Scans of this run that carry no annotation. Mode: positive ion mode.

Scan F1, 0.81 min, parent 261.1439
128.0309 (209), 169.0860 (170), 174.9970 (205), 198.1270 (275), 199.0614 (62), 207.1382 (147), 218.9925 (205), 227.0937 (186), 237.0584 (201), 242.1484 (236), 243.1299 (325), 244.1146 (279), 244.1411 (132), 261.1415 (999)

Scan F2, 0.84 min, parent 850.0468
175.9866 (55), 227.9249 (71), 229.9349 (53), 245.9338 (231), 248.9081 (67), 319.9400 (127), 350.9803 (52), 359.9401 (43), 404.9459 (61), 412.9474 (61), 449.9446 (56), 451.9579 (66), 452.9595 (75), 515.9564 (55), 523.9655 (54), 543.9365 (94), 543.9617 (87), 563.9600 (61), 563.9803 (58), 565.0007 (59), 583.9514 (50), 628.9924 (48), 655.9553 (46), 656.9637 (46), 675.9949 (177), 808.0008 (999), 808.9908 (134), 850.0532 (546)

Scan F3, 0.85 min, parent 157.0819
139.0737 (81), 157.0830 (999)

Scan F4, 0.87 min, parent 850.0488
236.9694 (43), 248.9167 (42), 299.9256 (48), 319.9362 (89), 431.9454 (62), 481.0313 (43), 523.9510 (65), 543.9747 (74), 563.9647 (78), 675.9888 (100), 795.8270 (50), 807.9992 (999), 809.0104 (167), 810.0236 (62), 850.0484 (605)

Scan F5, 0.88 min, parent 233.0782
183.0854 (46), 217.1113 (79), 218.1422 (63), 228.9920 (106), 233.0748 (999)

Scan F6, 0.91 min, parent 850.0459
165.9498 (52), 227.0872 (51), 229.9102 (42), 248.9174 (64), 266.9241 (117), 319.9438 (67), 412.9589 (49), 523.9688 (60), 583.9829 (41), 616.3895 (46), 675.9821 (120), 693.9841 (69), 808.0010 (999), 808.9998 (190), 850.0474 (356)

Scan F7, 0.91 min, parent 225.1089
99.0500 (265), 149.1258 (155), 167.1008 (128), 167.1404 (113), 177.9687 (116), 191.1425 (259), 207.1744 (122), 213.0155 (152), 223.0967 (88), 225.1102 (999)

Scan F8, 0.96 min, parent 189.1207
121.9639 (378), 144.0819 (615), 146.0617 (999), 170.0648 (378), 171.1125 (442), 177.9718 (237)

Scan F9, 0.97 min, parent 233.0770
136.0601 (127), 217.1479 (99), 228.9828 (174), 231.1733 (105), 233.0751 (999)

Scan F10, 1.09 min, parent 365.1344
124.0153 (124), 167.0659 (83), 215.1795 (87), 237.0640 (102), 247.2055 (90), 249.7893 (45), 251.0972 (63), 252.1423 (96), 276.1742 (100), 281.1207 (81), 284.1396 (75), 293.1734 (130), 299.1332 (116), 304.7646 (45), 305.3135 (75), 316.1880 (71), 321.0850 (108), 339.3892 (83), 341.1846 (79), 347.1337 (108), 349.1971 (100), 361.4217 (65), 365.1313 (999)

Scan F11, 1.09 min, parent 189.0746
106.0523 (649), 118.0657 (415), 135.0796 (421), 143.9976 (376), 146.0650 (551), 160.0706 (84), 167.9860 (363), 170.0657 (272), 189.0708 (999)

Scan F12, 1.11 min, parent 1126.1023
146.0560 (46), 188.0700 (509), 189.0707 (66), 205.0958 (999), 206.0983 (195), 922.0099 (324)

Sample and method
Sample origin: Homo sapiens
Mass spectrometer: maXis
Preparation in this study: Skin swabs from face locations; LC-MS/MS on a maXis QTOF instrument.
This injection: treatment: Colgate facial cleanser; time: day 1, 24 hours after first use; material: facial skin swab
Data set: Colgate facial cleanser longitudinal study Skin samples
